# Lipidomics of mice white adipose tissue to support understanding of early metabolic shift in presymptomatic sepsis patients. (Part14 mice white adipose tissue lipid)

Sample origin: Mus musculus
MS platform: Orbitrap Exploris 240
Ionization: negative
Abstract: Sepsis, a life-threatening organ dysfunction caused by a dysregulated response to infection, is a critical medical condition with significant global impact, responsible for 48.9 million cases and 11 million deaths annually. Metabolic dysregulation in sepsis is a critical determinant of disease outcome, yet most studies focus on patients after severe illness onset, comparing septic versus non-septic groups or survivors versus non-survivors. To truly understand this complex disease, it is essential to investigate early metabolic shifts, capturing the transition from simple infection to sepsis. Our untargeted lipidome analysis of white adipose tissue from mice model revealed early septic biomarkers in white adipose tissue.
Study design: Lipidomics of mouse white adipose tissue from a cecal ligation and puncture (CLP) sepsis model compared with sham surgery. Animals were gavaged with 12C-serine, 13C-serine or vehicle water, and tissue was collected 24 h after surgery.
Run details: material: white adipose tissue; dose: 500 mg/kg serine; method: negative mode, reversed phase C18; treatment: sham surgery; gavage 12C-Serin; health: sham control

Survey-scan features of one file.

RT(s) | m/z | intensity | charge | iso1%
484 | 1043.176 | 8.8e5 | - | -
484 | 595.123 | 6.4e5 | - | -
484 | 226.025 | 6.2e5 | - | -
484 | 1091.106 | 6.0e5 | - | -
484 | 988.212 | 5.7e5 | - | -
484 | 898.152 | 5.7e5 | - | -
484 | 973.220 | 5.2e5 | - | -
484 | 998.124 | 4.5e5 | 1 | 99
484 | 1055.041 | 4.0e5 | - | -
485 | 959.228 | 2.1e6 | - | -
485 | 730.178 | 1.2e6 | - | -
485 | 976.234 | 1.2e6 | - | -
485 | 863.163 | 1.2e6 | 1 | 73
485 | 1070.065 | 1.1e6 | 1 | 69
485 | 1006.153 | 9.4e5 | - | -
485 | 1005.151 | 8.5e5 | - | -
485 | 237.813 | 8.1e5 | - | -
485 | 239.075 | 7.8e5 | - | -
485 | 238.063 | 6.7e5 | - | -
485 | 1034.155 | 5.4e5 | - | -
485 | 243.054 | 5.3e5 | - | -
485 | 969.169 | 5.1e5 | 1 | 85
485 | 1087.128 | 4.8e5 | - | -
485 | 880.122 | 4.2e5 | - | -
485 | 1069.067 | 1.0e6 | - | -
485 | 986.213 | 5.6e5 | - | -
485 | 656.158 | 4.5e5 | - | -
485 | 1147.095 | 3.7e5 | - | -
485 | 238.562 | 3.7e5 | - | -
486 | 957.121 | 1.2e6 | 1 | 56
486 | 203.074 | 1.1e6 | - | -
486 | 1044.177 | 9.9e5 | - | -
486 | 1092.102 | 5.7e5 | - | -
487 | 299.043 | 2.8e6 | - | -
487 | 1019.221 | 1.9e6 | 1 | 51
487 | 729.178 | 1.7e6 | - | -
487 | 937.182 | 1.4e6 | 1 | 90
487 | 317.072 | 1.1e6 | - | -
487 | 242.056 | 9.2e5 | - | -
487 | 201.071 | 6.8e5 | - | -
487 | 238.312 | 5.7e5 | - | -
487 | 372.901 | 4.4e5 | - | -
487 | 669.118 | 2.8e6 | - | -
487 | 670.120 | 2.0e6 | - | -
487 | 671.120 | 1.4e6 | - | -
487 | 960.227 | 7.9e5 | - | -
487 | 985.213 | 7.8e5 | - | -
487 | 731.175 | 7.7e5 | - | -
487 | 1066.068 | 7.4e5 | 1 | 98
487 | 1037.087 | 6.9e5 | - | -
487 | 987.211 | 6.9e5 | - | -
487 | 655.159 | 6.8e5 | - | -
487 | 996.127 | 4.3e5 | - | -
488 | 1068.065 | 1.3e6 | - | -
488 | 1026.196 | 7.4e5 | - | -
488 | 315.057 | 6.3e5 | - | -
488 | 997.123 | 6.1e5 | - | -
488 | 1093.103 | 5.7e5 | - | -
488 | 227.492 | 5.3e5 | - | -
488 | 582.068 | 7.9e5 | - | -
488 | 788.165 | 7.0e5 | - | -
490 | 878.214 | 1.1e6 | - | -
490 | 803.197 | 1.2e6 | 1 | 55
490 | 877.213 | 1.0e6 | - | -
490 | 713.145 | 5.7e5 | - | -
490 | 227.496 | 3.9e5 | - | -
491 | 764.524 | 2.5e6 | 1 | 49
491 | 672.100 | 1.3e6 | - | -
491 | 673.097 | 9.5e5 | 1 | 67
492 | 653.087 | 2.8e6 | 1 | 64
492 | 744.209 | 1.8e6 | 1 | 54
492 | 811.127 | 1.4e6 | - | -
492 | 661.110 | 3.6e5 | - | -
492 | 900.180 | 1.1e6 | - | -
493 | 671.098 | 2.3e6 | - | -
493 | 745.067 | 1.2e6 | - | -
493 | 861.182 | 1.0e6 | 1 | 62
493 | 796.598 | 5.4e5 | - | -
494 | 901.178 | 1.1e6 | 1 | 67
494 | 812.127 | 1.1e6 | 1 | 82
494 | 656.084 | 6.7e5 | 1 | 49
494 | 907.151 | 1.6e6 | - | -
494 | 952.180 | 9.8e5 | - | -
495 | 936.104 | 1.9e6 | 1 | 66
495 | 920.082 | 6.2e5 | - | -
495 | 931.113 | 5.1e5 | - | -
495 | 1001.096 | 3.8e5 | - | -
495 | 946.085 | 3.2e5 | - | -
496 | 899.183 | 1.9e6 | - | -
496 | 829.579 | 7.6e5 | - | -
496 | 865.593 | 5.9e5 | - | -
496 | 1058.043 | 4.8e5 | - | -
496 | 945.081 | 2.9e5 | - | -
496 | 859.184 | 8.3e5 | 1 | 85
496 | 1147.092 | 6.3e5 | 1 | 72
497 | 892.172 | 7.4e5 | - | -
497 | 1145.093 | 6.8e5 | - | -
497 | 921.083 | 5.5e5 | - | -
497 | 908.148 | 5.3e5 | 1 | 47
497 | 1101.050 | 4.4e5 | - | -
497 | 1164.107 | 4.0e5 | - | -
498 | 879.195 | 2.0e6 | 1 | 86
498 | 960.050 | 1.3e6 | 1 | 71
498 | 958.053 | 1.0e6 | 1 | 89
498 | 1057.042 | 7.3e5 | - | -
498 | 970.083 | 7.1e5 | - | -
498 | 930.114 | 6.0e5 | - | -
498 | 1055.040 | 5.5e5 | 1 | 106
498 | 1103.051 | 4.0e5 | 1 | 102
498 | 1059.043 | 3.1e5 | - | -
498 | 806.193 | 2.8e5 | - | -
499 | 758.192 | 4.8e5 | - | -
499 | 1163.106 | 3.2e5 | - | -
500 | 875.158 | 1.4e6 | 1 | 58
500 | 1146.095 | 5.3e5 | - | -
500 | 969.085 | 4.4e5 | - | -
500 | 782.494 | 4.2e5 | 1 | 61
500 | 1102.055 | 4.0e5 | - | -
500 | 445.085 | 5.8e5 | 1 | 42
500 | 1131.134 | 5.4e5 | 1 | 87
500 | 879.121 | 4.0e5 | 1 | 55
500 | 967.174 | 3.9e5 | 1 | 67
501 | 595.098 | 8.0e5 | 1 | 54
501 | 757.191 | 5.2e5 | - | -
501 | 759.189 | 3.9e5 | - | -
501 | 1026.197 | 3.4e5 | - | -
502 | 1085.128 | 1.2e6 | 1 | 101
502 | 793.170 | 9.0e5 | 1 | 80
502 | 883.056 | 7.4e5 | - | -
502 | 821.189 | 3.6e5 | - | -
502 | 822.186 | 3.1e5 | 1 | 54
502 | 902.113 | 1.2e6 | 1 | 67
502 | 1054.156 | 4.0e5 | - | -
502 | 878.122 | 3.6e5 | - | -
503 | 746.512 | 2.2e6 | 1 | 49
503 | 884.053 | 1.2e6 | 1 | 68
504 | 892.085 | 2.4e6 | 1 | 73
504 | 937.181 | 1.9e6 | 1 | 89
504 | 882.056 | 1.1e6 | - | -
504 | 1005.161 | 3.2e5 | 1 | 63
504 | 995.071 | 8.2e5 | - | -
504 | 803.104 | 4.7e5 | 1 | 79
504 | 1068.065 | 3.8e5 | 1 | 78
504 | 1055.157 | 2.7e5 | - | -
505 | 1008.149 | 7.7e5 | - | -
505 | 862.092 | 2.7e5 | 1 | 66
505 | 1064.045 | 2.7e5 | 1 | 74
505 | 931.132 | 1.0e6 | - | -
505 | 843.167 | 3.1e5 | 1 | 74
506 | 982.043 | 1.7e6 | 1 | 89
506 | 896.153 | 1.5e6 | 1 | 50
506 | 929.132 | 8.6e5 | 1 | 80
506 | 996.072 | 4.8e5 | 1 | 45
506 | 854.061 | 3.9e5 | 1 | 56
506 | 852.063 | 3.1e5 | 1 | 70
507 | 992.072 | 1.5e6 | 1 | 93
507 | 963.121 | 9.6e5 | 1 | 79
507 | 1007.149 | 8.3e5 | - | -
507 | 1009.147 | 6.8e5 | 1 | 52
507 | 805.104 | 3.4e5 | - | -
507 | 956.151 | 2.9e5 | 1 | 85
509 | 933.123 | 7.9e5 | - | -
509 | 955.050 | 3.6e5 | 1 | 59
509 | 817.157 | 1.2e6 | 1 | 77
510 | 952.052 | 6.6e5 | 1 | 67
511 | 727.108 | 6.8e5 | 1 | 66
511 | 944.020 | 3.5e5 | - | -
511 | 962.080 | 2.9e5 | - | -
511 | 942.022 | 3.1e5 | 1 | 72
513 | 1023.090 | 4.0e5 | 1 | 101
513 | 870.481 | 2.8e5 | 1 | 46
514 | 936.114 | 4.0e5 | 1 | 82
514 | 808.510 | 4.0e5 | 1 | 50
515 | 953.122 | 1.8e6 | 1 | 91
515 | 1107.980 | 1.5e6 | 1 | 73
515 | 1044.009 | 7.4e5 | 1 | 75
515 | 1116.011 | 7.0e5 | 1 | 98
515 | 1097.087 | 7.0e5 | 1 | 103
515 | 1042.013 | 6.6e5 | 1 | 93
515 | 1052.040 | 6.1e5 | 1 | 97
515 | 1105.983 | 1.0e6 | 1 | 91
515 | 863.162 | 6.9e5 | 1 | 82
517 | 1110.978 | 5.0e5 | 1 | 63
517 | 1099.950 | 4.1e5 | - | -
517 | 1027.161 | 3.3e5 | 1 | 73
517 | 1026.165 | 3.1e5 | - | -
521 | 854.061 | 5.3e5 | 1 | 55
521 | 852.063 | 4.3e5 | 1 | 72
521 | 864.083 | 3.1e5 | - | -
521 | 862.092 | 2.9e5 | - | -
522 | 1096.957 | 2.8e5 | - | -
525 | 1097.952 | 5.3e5 | 1 | 75
525 | 1016.039 | 4.9e5 | - | -
525 | 1095.954 | 3.3e5 | - | -
526 | 1037.093 | 3.9e5 | 1 | 68
526 | 802.127 | 3.6e5 | 1 | 72
526 | 1146.137 | 2.8e5 | 1 | 63
526 | 938.182 | 2.7e5 | 1 | 78
526 | 937.182 | 2.7e5 | - | -
527 | 1028.067 | 9.0e5 | 1 | 63
527 | 1026.071 | 8.0e5 | 1 | 92
527 | 968.084 | 7.7e5 | 1 | 87
527 | 960.051 | 6.3e5 | 1 | 65
527 | 567.088 | 5.7e5 | 1 | 47
527 | 958.056 | 5.4e5 | 1 | 77
527 | 521.082 | 3.8e5 | 1 | 43
527 | 843.167 | 2.9e5 | - | -
527 | 747.136 | 2.8e5 | - | -
527 | 744.139 | 1.5e6 | - | -
527 | 1018.038 | 7.6e5 | 1 | 70
527 | 833.189 | 7.5e5 | 1 | 73
527 | 1017.040 | 4.5e5 | - | -
527 | 801.126 | 4.1e5 | - | -
527 | 896.187 | 3.6e5 | 1 | 83
527 | 978.112 | 3.2e5 | 1 | 88
528 | 951.165 | 3.2e5 | 1 | 63
530 | 869.165 | 6.5e5 | 1 | 82
530 | 924.075 | 4.8e5 | - | -
531 | 922.077 | 4.7e5 | - | -
531 | 932.102 | 3.4e5 | 1 | 85
537 | 816.575 | 3.3e5 | - | -
538 | 963.120 | 2.8e5 | 1 | 79
539 | 984.041 | 6.0e5 | 1 | 64
539 | 982.043 | 5.3e5 | 1 | 90
539 | 1247.968 | 5.0e5 | 1 | 83
540 | 1255.999 | 9.2e5 | 1 | 103
540 | 929.132 | 5.9e5 | 1 | 74
540 | 1266.029 | 5.5e5 | 1 | 94
540 | 1009.145 | 4.2e5 | - | -
540 | 992.072 | 4.0e5 | 1 | 85
540 | 1134.134 | 3.8e5 | 1 | 55
540 | 1257.997 | 1.5e6 | 1 | 81
540 | 893.155 | 1.0e6 | 1 | 84
540 | 995.076 | 8.1e5 | - | -
540 | 1268.026 | 7.3e5 | 1 | 77
540 | 1131.134 | 5.7e5 | 1 | 105
540 | 776.322 | 3.0e5 | 1 | 47
541 | 1013.087 | 8.4e5 | 1 | 84
541 | 803.105 | 5.5e5 | 1 | 76
541 | 1247.103 | 4.8e5 | 1 | 110
542 | 774.325 | 3.3e5 | - | -
544 | 722.513 | 3.1e6 | 1 | 49
546 | 1021.199 | 2.3e6 | 1 | 92
546 | 1003.089 | 3.5e5 | - | -
547 | 907.207 | 2.2e6 | - | -
547 | 889.197 | 5.3e5 | 1 | 78
547 | 667.141 | 3.5e5 | - | -
548 | 977.171 | 2.9e6 | 1 | 87
548 | 1027.160 | 2.5e6 | 1 | 61
548 | 908.208 | 2.1e6 | 1 | 90
548 | 943.184 | 1.8e6 | 1 | 89
548 | 970.203 | 1.7e6 | 1 | 83
548 | 202.079 | 9.4e5 | 1 | 12
548 | 994.101 | 4.8e5 | - | -
548 | 1004.135 | 3.9e5 | 1 | 97
548 | 1019.102 | 3.5e5 | 1 | 85
548 | 203.087 | 3.3e5 | - | -
548 | 1025.157 | 2.2e6 | 1 | 103
548 | 461.116 | 5.5e5 | 1 | 38
548 | 933.204 | 4.0e5 | 1 | 78
548 | 863.162 | 3.2e5 | 1 | 84
548 | 966.190 | 3.0e5 | 1 | 79
548 | 775.597 | 3.0e5 | 1 | 49
550 | 1071.167 | 5.1e5 | 1 | 98
551 | 235.926 | 4.2e5 | - | -
551 | 1196.031 | 3.8e5 | 1 | 104
551 | 210.950 | 3.7e5 | - | -
551 | 1044.010 | 2.8e5 | 1 | 67
551 | 953.122 | 1.3e6 | 1 | 84
551 | 1026.071 | 3.8e5 | 1 | 84
552 | 1188.002 | 2.8e5 | 1 | 70
553 | 748.528 | 5.4e5 | 1 | 50
553 | 1198.030 | 5.3e5 | 1 | 84
553 | 1134.060 | 3.6e5 | 1 | 72
553 | 1132.061 | 3.1e5 | 1 | 91
555 | 221.842 | 4.2e5 | - | -
555 | 256.955 | 3.2e5 | - | -
555 | 219.845 | 6.2e5 | - | -
557 | 778.560 | 9.1e5 | 1 | 47
559 | 1048.013 | 5.1e5 | 1 | 67
559 | 1046.015 | 3.9e5 | 1 | 82
561 | 205.840 | 5.0e5 | - | -
561 | 215.868 | 3.6e5 | - | -
561 | 207.837 | 5.6e5 | - | -
571 | 977.104 | 3.3e5 | - | -
572 | 698.513 | 6.1e5 | 1 | 50
573 | 963.076 | 1.8e6 | - | -
573 | 995.078 | 4.3e5 | - | -
574 | 992.165 | 1.2e6 | 1 | 54
574 | 1020.095 | 3.5e5 | - | -
574 | 996.185 | 3.5e5 | 1 | 49
574 | 994.104 | 3.2e5 | - | -
575 | 983.136 | 2.0e6 | 1 | 62
575 | 964.211 | 2.0e6 | 1 | 52
575 | 966.069 | 6.8e5 | - | -
575 | 656.068 | 3.1e5 | - | -
575 | 1031.114 | 2.7e5 | 1 | 98
575 | 203.087 | 4.8e5 | - | -
575 | 1131.135 | 2.7e5 | - | -
575 | 975.261 | 2.7e5 | - | -
576 | 962.077 | 2.5e6 | - | -
576 | 970.203 | 1.9e6 | - | -
576 | 946.182 | 1.8e6 | - | -
576 | 891.193 | 1.4e6 | 1 | 62
576 | 461.116 | 1.2e6 | - | -
576 | 953.122 | 7.3e5 | 1 | 93
576 | 889.251 | 6.4e5 | - | -
576 | 933.213 | 6.4e5 | 1 | 83
576 | 1002.089 | 5.9e5 | 1 | 39
576 | 890.251 | 5.9e5 | 1 | 72
576 | 1043.177 | 3.5e5 | 1 | 88
576 | 371.066 | 3.3e5 | - | -
576 | 657.066 | 3.0e5 | 1 | 48
576 | 985.081 | 2.8e5 | 1 | 46
577 | 804.576 | 2.0e6 | 1 | 47
577 | 990.166 | 2.0e6 | 1 | 85
577 | 960.078 | 1.8e6 | 1 | 82
577 | 875.145 | 1.7e6 | 1 | 78
577 | 964.074 | 1.6e6 | 1 | 60
577 | 889.197 | 1.5e6 | - | -
577 | 863.163 | 1.4e6 | 1 | 76
577 | 890.198 | 1.4e6 | - | -
577 | 1028.160 | 1.0e6 | 1 | 66
577 | 985.134 | 5.8e5 | 1 | 44
577 | 655.068 | 5.2e5 | - | -
577 | 1045.170 | 4.0e5 | 1 | 54
577 | 1004.218 | 2.9e5 | 1 | 99
577 | 967.068 | 2.8e5 | - | -
577 | 943.184 | 2.8e6 | 1 | 92
577 | 1021.200 | 2.7e6 | 1 | 90
577 | 921.150 | 2.5e6 | 1 | 86
577 | 977.170 | 2.1e6 | - | -
577 | 202.079 | 1.7e6 | 1 | 14
577 | 745.118 | 5.6e5 | 1 | 70
577 | 897.152 | 4.7e5 | 1 | 53
577 | 667.141 | 4.6e5 | 1 | 53
577 | 849.110 | 3.4e5 | - | -
577 | 850.111 | 3.1e5 | 1 | 82
577 | 463.114 | 2.9e5 | 1 | 43
578 | 1025.155 | 1.6e6 | - | -
578 | 971.204 | 1.5e6 | 1 | 94
578 | 947.181 | 1.4e6 | 1 | 51
578 | 982.227 | 9.8e5 | 1 | 85
578 | 507.121 | 4.8e5 | 1 | 42
578 | 462.117 | 4.7e5 | - | -
578 | 966.203 | 4.6e5 | - | -
578 | 1021.100 | 3.3e5 | 1 | 102
579 | 978.174 | 1.7e6 | 1 | 98
579 | 801.126 | 1.3e6 | 1 | 76
579 | 981.226 | 9.5e5 | - | -
579 | 595.100 | 8.8e5 | 1 | 54
579 | 1017.202 | 3.5e5 | 1 | 91
579 | 879.143 | 3.3e5 | 1 | 43
580 | 1051.194 | 3.3e5 | - | -
582 | 1072.111 | 1.3e6 | 1 | 58
582 | 1070.115 | 1.0e6 | 1 | 91
582 | 1019.199 | 4.5e5 | 1 | 66
582 | 1095.218 | 2.9e5 | 1 | 102
582 | 1053.190 | 2.9e5 | - | -
582 | 1080.144 | 6.7e5 | 1 | 88
582 | 1052.195 | 2.7e5 | - | -
584 | 1083.133 | 4.3e5 | - | -
584 | 1075.103 | 3.9e5 | 1 | 63
584 | 1108.089 | 2.7e5 | - | -
586 | 572.481 | 4.6e5 | 1 | 40
588 | 1266.029 | 3.2e5 | 1 | 103
588 | 582.510 | 1.6e6 | 1 | 41
588 | 743.139 | 9.1e5 | - | -
588 | 1257.997 | 8.7e5 | 1 | 86
588 | 1255.998 | 5.2e5 | 1 | 106
588 | 1097.209 | 3.4e5 | 1 | 68
588 | 1084.130 | 3.2e5 | - | -
588 | 789.144 | 2.9e5 | 1 | 75
589 | 1013.088 | 1.0e6 | 1 | 91
589 | 1247.104 | 3.1e5 | 1 | 96
590 | 1030.093 | 7.5e5 | - | -
590 | 1247.967 | 3.5e5 | 1 | 90
590 | 744.139 | 7.3e5 | - | -
590 | 1090.124 | 4.6e5 | - | -
591 | 1032.091 | 1.0e6 | 1 | 76
591 | 593.122 | 7.7e5 | 1 | 54
591 | 995.074 | 6.2e5 | - | -
591 | 297.047 | 4.9e5 | - | -
591 | 1066.074 | 4.0e5 | 1 | 84
591 | 1017.089 | 3.5e5 | 1 | 38
591 | 1249.103 | 3.0e5 | 1 | 71
591 | 1040.121 | 1.1e6 | 1 | 77
591 | 1031.094 | 6.9e5 | - | -
591 | 1050.149 | 3.4e5 | 1 | 88
592 | 790.539 | 1.3e6 | 1 | 50
593 | 595.124 | 2.7e5 | - | -
593 | 1050.011 | 1.8e6 | 1 | 59
593 | 854.591 | 1.7e6 | 1 | 53
593 | 986.045 | 1.5e6 | 1 | 82
593 | 982.045 | 1.3e6 | 1 | 81
593 | 1058.043 | 1.3e6 | 1 | 58
593 | 1056.044 | 1.1e6 | 1 | 93
593 | 985.042 | 9.2e5 | - | -
593 | 1038.983 | 8.0e5 | - | -
593 | 994.073 | 7.4e5 | - | -
